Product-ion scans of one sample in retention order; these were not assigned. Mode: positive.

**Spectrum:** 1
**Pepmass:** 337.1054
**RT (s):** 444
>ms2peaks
  195.053	10
  229.099	10
  258.905	12
  278.908	10
  290.869	17
  294.922	12
  302.964	10
  308.169	9
  308.909	14
  337.106	100

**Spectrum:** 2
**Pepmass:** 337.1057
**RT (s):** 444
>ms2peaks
  99.080	10
  248.032	11
  267.932	13
  277.076	12
  290.904	11
  308.914	31
  322.013	13
  330.928	10
  332.091	11
  337.107	100

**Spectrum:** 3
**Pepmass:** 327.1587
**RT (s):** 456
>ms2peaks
  127.830	34
  151.006	40
  217.045	53
  239.070	48
  241.059	58
  242.066	40
  253.084	46
  271.094	90
  285.115	100
  297.111	35

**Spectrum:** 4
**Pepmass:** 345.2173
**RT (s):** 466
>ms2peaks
  120.965	19
  123.081	4
  138.979	4
  233.091	23
  234.095	4
  241.230	4
  243.168	4
  251.098	6
  300.917	4
  345.220	100

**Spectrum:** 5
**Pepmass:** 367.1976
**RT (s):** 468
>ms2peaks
  98.984	29
  109.104	14
  203.947	16
  248.945	13
  300.916	13
  337.125	15
  342.012	12
  343.760	13
  347.053	14
  367.200	100

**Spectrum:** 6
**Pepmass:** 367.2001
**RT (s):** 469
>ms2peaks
  98.986	42
  207.049	12
  231.017	12
  249.936	13
  255.070	13
  259.098	18
  283.276	16
  305.871	13
  333.382	12
  367.202	100

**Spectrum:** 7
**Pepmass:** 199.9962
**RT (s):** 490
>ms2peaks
  149.058	29
  160.980	28
  165.997	28
  176.045	100
  176.982	63
  177.092	38
  179.047	29
  185.048	50
  189.042	26
  199.997	34

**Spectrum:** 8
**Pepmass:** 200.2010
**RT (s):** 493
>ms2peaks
  83.083	8
  105.959	8
  158.003	8
  158.971	13
  165.974	8
  176.018	12
  176.045	12
  176.969	14
  188.039	8
  200.203	100

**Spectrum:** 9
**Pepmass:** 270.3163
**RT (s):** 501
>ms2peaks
  128.947	9
  159.042	7
  164.876	8
  184.936	7
  191.943	9
  209.995	10
  215.085	7
  251.119	12
  263.066	7
  270.319	100

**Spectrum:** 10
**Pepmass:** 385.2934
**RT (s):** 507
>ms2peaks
  270.914	10
  285.826	8
  294.363	9
  322.939	9
  329.386	10
  339.383	9
  368.872	8
  370.875	11
  379.062	8
  385.293	100

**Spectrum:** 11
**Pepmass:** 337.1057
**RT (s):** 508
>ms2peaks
  85.100	12
  201.173	14
  248.890	11
  252.922	13
  260.989	12
  264.894	14
  296.073	15
  312.927	14
  319.288	12
  337.107	100

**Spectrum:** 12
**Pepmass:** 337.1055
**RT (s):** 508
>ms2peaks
  83.086	12
  287.988	9
  298.959	8
  307.023	11
  308.896	8
  312.840	10
  313.174	8
  316.931	10
  326.178	11
  337.106	100

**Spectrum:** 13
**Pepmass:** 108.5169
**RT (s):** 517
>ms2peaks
  96.007	11
  98.513	100

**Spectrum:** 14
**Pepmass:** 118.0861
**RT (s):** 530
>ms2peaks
  107.026	11
  118.086	100

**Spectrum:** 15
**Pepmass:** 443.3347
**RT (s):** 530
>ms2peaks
  109.070	5
  229.091	6
  236.854	5
  301.016	4
  339.887	4
  348.885	4
  350.968	6
  403.190	33
  404.196	11
  443.332	100

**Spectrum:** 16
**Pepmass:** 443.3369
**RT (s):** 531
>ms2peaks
  155.086	4
  296.923	4
  378.821	5
  403.188	35
  404.183	7
  405.193	5
  405.273	4
  406.894	4
  427.839	4
  443.334	100

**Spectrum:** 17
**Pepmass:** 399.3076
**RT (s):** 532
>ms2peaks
  157.967	14
  285.061	11
  303.869	11
  311.916	11
  341.195	12
  348.034	14
  363.763	13
  367.877	10
  370.959	13
  399.310	100

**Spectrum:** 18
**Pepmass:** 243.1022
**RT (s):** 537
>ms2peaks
  109.094	14
  159.048	18
  181.065	15
  189.055	100
  190.061	25
  198.116	18
  201.060	34
  210.082	20
  230.942	16
  243.105	86

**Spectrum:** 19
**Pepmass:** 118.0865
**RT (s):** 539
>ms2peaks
  76.934	9
  118.087	100

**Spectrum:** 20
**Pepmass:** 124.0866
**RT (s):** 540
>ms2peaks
  84.959	12
  107.060	6
  113.952	6
  124.088	100

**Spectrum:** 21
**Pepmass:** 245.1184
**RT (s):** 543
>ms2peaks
  100.985	78
  145.065	58
  189.053	87
  194.955	73
  201.932	65
  210.078	65
  214.152	65
  221.149	100
  229.085	73
  240.923	67

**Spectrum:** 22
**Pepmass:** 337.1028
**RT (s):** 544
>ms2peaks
  143.004	11
  178.047	12
  216.876	8
  267.920	12
  282.849	10
  290.903	8
  291.142	12
  306.904	12
  309.901	11
  337.106	100

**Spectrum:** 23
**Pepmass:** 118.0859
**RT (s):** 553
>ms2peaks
  77.932	8
  94.944	8
  96.995	9
  111.017	11
  118.084	100

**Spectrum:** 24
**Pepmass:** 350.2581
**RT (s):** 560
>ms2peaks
  85.101	13
  131.001	11
  223.048	11
  240.152	8
  313.205	14
  313.275	30
  331.214	22
  331.285	14
  332.220	7
  350.259	100

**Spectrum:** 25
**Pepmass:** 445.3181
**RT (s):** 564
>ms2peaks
  111.045	8
  186.067	7
  187.102	10
  198.081	8
  241.216	100
  242.219	15
  245.121	7
  361.993	7
  409.463	8
  427.302	14

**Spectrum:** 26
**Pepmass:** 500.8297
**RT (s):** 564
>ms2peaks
  226.742	9
  255.163	7
  317.200	11
  322.201	8
  366.880	7
  413.249	7
  421.770	7
  436.293	6
  487.353	8
  500.830	100

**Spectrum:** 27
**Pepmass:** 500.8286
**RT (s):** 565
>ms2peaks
  241.080	6
  320.210	6
  395.829	6
  400.769	8
  427.315	6
  438.835	6
  461.334	8
  478.843	6
  487.356	9
  500.832	100

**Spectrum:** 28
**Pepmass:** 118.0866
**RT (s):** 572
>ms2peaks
  94.943	6
  118.087	100

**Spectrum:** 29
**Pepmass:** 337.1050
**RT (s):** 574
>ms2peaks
  83.018	8
  147.000	11
  183.039	8
  189.007	14
  191.040	9
  203.001	9
  234.857	9
  259.105	8
  283.190	8
  337.103	100

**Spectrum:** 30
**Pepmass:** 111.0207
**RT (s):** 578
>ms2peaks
  78.000	14
  88.005	31
  88.024	11
  96.008	25
  97.009	100
  98.005	21
  100.012	21
  106.013	37
  107.012	12
  111.018	11

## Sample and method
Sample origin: Citrus sinensis
Acquired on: maXis 4G
Preparation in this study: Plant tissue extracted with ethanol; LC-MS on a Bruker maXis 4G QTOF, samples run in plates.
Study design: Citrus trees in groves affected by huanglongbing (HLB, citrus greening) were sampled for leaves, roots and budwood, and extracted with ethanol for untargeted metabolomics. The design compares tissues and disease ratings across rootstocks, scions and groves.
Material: Budwood
Hlb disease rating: 4.5
Strain: Parson Brown
Genotype: rootstock: Sour Orange
Health: Sick
Project: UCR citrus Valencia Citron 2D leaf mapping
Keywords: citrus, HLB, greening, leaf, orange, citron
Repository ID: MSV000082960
